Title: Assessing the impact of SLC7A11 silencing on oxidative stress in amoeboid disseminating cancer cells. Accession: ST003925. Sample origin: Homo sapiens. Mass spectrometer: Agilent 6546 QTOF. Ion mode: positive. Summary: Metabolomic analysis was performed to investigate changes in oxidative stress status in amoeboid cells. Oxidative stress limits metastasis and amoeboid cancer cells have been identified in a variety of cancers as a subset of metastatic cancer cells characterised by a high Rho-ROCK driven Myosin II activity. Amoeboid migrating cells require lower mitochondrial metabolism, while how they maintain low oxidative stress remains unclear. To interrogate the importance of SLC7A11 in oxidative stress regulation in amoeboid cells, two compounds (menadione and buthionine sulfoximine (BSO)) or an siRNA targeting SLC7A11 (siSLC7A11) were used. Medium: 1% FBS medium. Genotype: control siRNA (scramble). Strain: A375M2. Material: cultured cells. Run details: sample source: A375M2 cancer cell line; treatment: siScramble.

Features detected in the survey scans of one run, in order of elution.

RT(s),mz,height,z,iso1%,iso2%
629,1150.853,5.9e3,-,-,-
629,1065.674,5.9e3,-,-,-
629,1006.879,5.8e3,-,-,-
629,1006.755,5.3e3,-,-,-
629,1067.510,4.8e3,-,-,-
630,296.159,8.2e3,-,-,-
630,1074.138,7.4e3,-,-,-
630,1073.936,7.4e3,-,-,-
630,1150.786,6.7e3,-,-,-
630,1074.331,6.6e3,-,-,-
630,978.639,6.4e3,-,-,-
630,904.662,5.8e3,-,-,-
630,903.443,5.3e3,-,-,-
630,978.387,4.6e3,3,146,-
631,1065.530,7.2e3,-,-,-
631,632.788,6.1e3,-,-,-
631,1007.065,5.9e3,-,-,-
631,1006.693,5.9e3,-,-,-
631,834.914,5.1e3,-,-,-
631,236.909,5.1e3,-,-,-
631,1007.124,4.9e3,-,-,-
631,1067.334,4.4e3,-,-,-
632,904.492,6.8e3,-,-,-
632,1073.862,6.1e3,-,-,-
632,978.478,4.9e3,-,-,-
632,990.707,4.8e3,-,-,-
632,1065.586,4.7e3,-,-,-
632,904.243,4.5e3,-,-,-
633,775.282,6.5e3,-,-,-
633,116.088,5.3e3,-,-,-
633,962.721,5.1e3,-,-,-
633,904.410,5.1e3,-,-,-
633,1073.804,5.0e3,-,-,-
634,745.415,1.9e4,-,-,-
634,834.839,7.0e3,-,-,-
634,835.072,6.7e3,-,-,-
634,835.146,6.5e3,-,-,-
634,835.225,5.2e3,-,-,-
634,834.764,5.1e3,-,-,-
634,1028.689,4.5e3,-,-,-
635,775.495,5.7e3,-,-,-
635,775.427,5.4e3,-,-,-
636,904.576,6.2e3,-,-,-
636,775.353,6.0e3,-,-,-
636,110.008,5.9e3,-,-,-
636,846.701,4.4e3,-,-,-
637,943.227,4.7e3,-,-,-
639,269.112,7.9e3,-,-,-
639,337.140,6.7e3,-,-,-
639,701.490,5.7e3,-,-,-
640,406.214,1.5e4,2,41,-
640,789.442,1.1e4,-,-,-
640,103.955,4.8e3,-,-,-
640,418.868,4.7e3,-,-,-
641,102.942,6.4e3,-,-,-
642,214.927,1.7e4,-,-,-
642,604.791,6.5e3,-,-,-
642,362.239,5.2e3,-,-,-
643,348.114,1.8e4,1,21,-
643,931.941,5.5e3,-,-,-
643,776.741,4.9e3,-,-,-
644,291.094,1.5e4,-,-,-
644,396.897,6.1e3,-,-,-
644,931.745,6.1e3,-,-,-
644,440.862,6.0e3,-,-,-
644,776.625,4.5e3,-,-,-
645,355.061,2.2e4,1,27,-
645,230.047,1.2e4,-,-,-
645,251.101,1.0e4,-,-,-
645,327.118,7.8e3,-,-,-
645,374.118,7.5e3,-,-,-
645,372.870,7.4e3,-,-,-
645,127.086,6.7e3,-,-,-
645,301.112,6.2e3,-,-,-
645,396.886,5.7e3,-,-,-
645,873.703,4.7e3,-,-,-
645,586.030,4.6e3,-,-,-
645,896.956,4.6e3,-,-,-
645,932.015,4.5e3,-,-,-
646,428.229,1.2e4,2,34,-
646,395.105,7.9e3,-,-,-
646,334.114,6.5e3,-,-,-
646,382.102,5.6e3,-,-,-
647,265.103,1.0e4,-,-,-
647,416.083,5.2e3,-,-,-
647,824.713,5.0e3,-,-,-
647,932.150,4.6e3,-,-,-
653,921.777,6.2e3,-,-,-
654,920.099,1.1e4,1,79,-
654,315.093,9.7e3,-,-,-
654,876.248,9.0e3,-,-,-
654,1023.569,8.5e3,-,-,-
654,1082.353,8.5e3,-,-,-
654,1023.637,8.5e3,-,-,-
654,1082.294,8.1e3,-,-,-
654,992.522,7.5e3,-,-,-
654,860.187,6.4e3,-,-,-
655,209.091,1.4e4,-,-,-
655,920.006,1.1e4,-,-,-
655,919.906,1.1e4,-,-,-
655,1021.999,1.1e4,3,115,-
655,877.389,1.0e4,-,-,-
655,968.683,9.7e3,1,73,-
655,836.552,9.0e3,-,-,-
655,836.604,8.7e3,-,-,-
655,920.303,8.6e3,-,-,-
655,1023.456,8.5e3,-,-,-
655,836.461,8.4e3,-,-,-
655,877.487,8.2e3,-,-,-
655,876.197,8.1e3,3,82,-
655,920.446,7.9e3,-,-,-
655,1082.119,7.6e3,-,-,-
655,1082.178,7.6e3,-,-,-
655,921.553,7.2e3,-,-,-
656,155.080,2.0e4,-,-,-
656,701.490,1.9e4,-,-,-
656,1022.329,1.3e4,1,53,-
656,1022.173,1.3e4,-,-,-
656,1022.117,1.2e4,-,-,-
656,968.639,1.2e4,-,-,-
656,968.533,1.2e4,1,72,-
656,1022.224,1.2e4,-,-,-
656,1022.391,1.2e4,-,-,-
656,968.747,1.1e4,-,-,-
656,920.059,1.1e4,-,-,-
656,1082.234,1.0e4,-,-,-
656,876.293,1.0e4,-,-,-
656,1022.504,9.5e3,1,74,-
656,1023.282,9.5e3,3,98,-
656,876.342,9.4e3,1,81,-
656,1082.478,9.0e3,-,-,-
656,876.432,8.6e3,-,-,-
656,1082.250,8.5e3,-,-,-
656,876.385,8.4e3,-,-,-
656,836.511,8.0e3,-,-,-
656,1022.662,7.9e3,1,95,-
656,1022.448,7.9e3,-,-,-
656,921.462,7.4e3,-,-,-
656,968.276,7.3e3,-,-,-
656,978.680,7.3e3,-,-,-
656,1021.947,7.3e3,3,159,-
656,1023.830,5.1e3,-,-,-
657,1022.062,1.3e4,2,61,-
657,968.377,1.3e4,-,-,-
657,920.155,1.2e4,1,65,-
657,920.208,1.1e4,-,-,-
657,968.262,1.0e4,3,121,-
657,920.114,9.7e3,-,-,-
657,968.734,9.3e3,-,-,-
657,1083.534,8.5e3,-,-,-
657,922.100,7.9e3,-,-,-
657,800.225,7.6e3,-,-,-
657,921.696,7.1e3,-,-,-
657,1023.781,6.7e3,-,-,-
657,1031.890,6.4e3,-,-,-
657,992.607,6.3e3,-,-,-
658,968.479,1.5e4,1,63,-
658,968.427,1.2e4,1,65,-
658,968.320,1.1e4,-,-,-
658,919.957,1.1e4,-,-,-
658,920.253,1.0e4,1,64,-
658,1022.232,9.5e3,-,-,-
658,876.444,8.6e3,-,-,-
658,836.646,7.9e3,-,-,-
658,1022.453,7.3e3,-,-,-
658,1092.530,6.0e3,-,-,-
658,1150.008,6.0e3,-,-,-
659,1082.424,1.1e4,-,-,-
659,1082.310,8.4e3,-,-,-
659,975.117,8.0e3,-,-,-
659,969.641,6.7e3,-,-,-
659,1082.545,6.5e3,-,-,-
660,348.114,1.2e4,-,-,-
660,876.394,8.1e3,-,-,-
660,969.675,7.9e3,-,-,-
660,968.395,6.7e3,-,-,-
660,396.894,6.5e3,-,-,-
661,195.111,1.7e4,-,-,-
661,926.459,1.1e4,-,-,-
661,1023.395,7.8e3,-,-,-
661,1029.174,7.2e3,-,-,-
661,1029.066,7.2e3,3,103,-
661,1031.838,7.2e3,-,-,-
661,921.845,6.2e3,-,-,-
661,1089.537,5.6e3,-,-,-
662,1084.888,9.0e3,-,-,-
662,926.406,8.9e3,-,-,-
662,992.676,6.6e3,-,-,-
662,1024.887,6.1e3,-,-,-
662,977.578,6.1e3,-,-,-
662,1089.937,5.5e3,-,-,-
663,1024.672,9.7e3,1,80,-
663,970.686,8.4e3,-,-,-
663,1088.596,7.1e3,-,-,-
663,1029.118,6.9e3,-,-,-
663,975.210,6.7e3,-,-,-
663,1024.848,6.0e3,-,-,-
664,1084.707,1.1e4,-,-,-
664,1025.788,8.7e3,-,-,-
664,1084.646,7.5e3,-,-,-
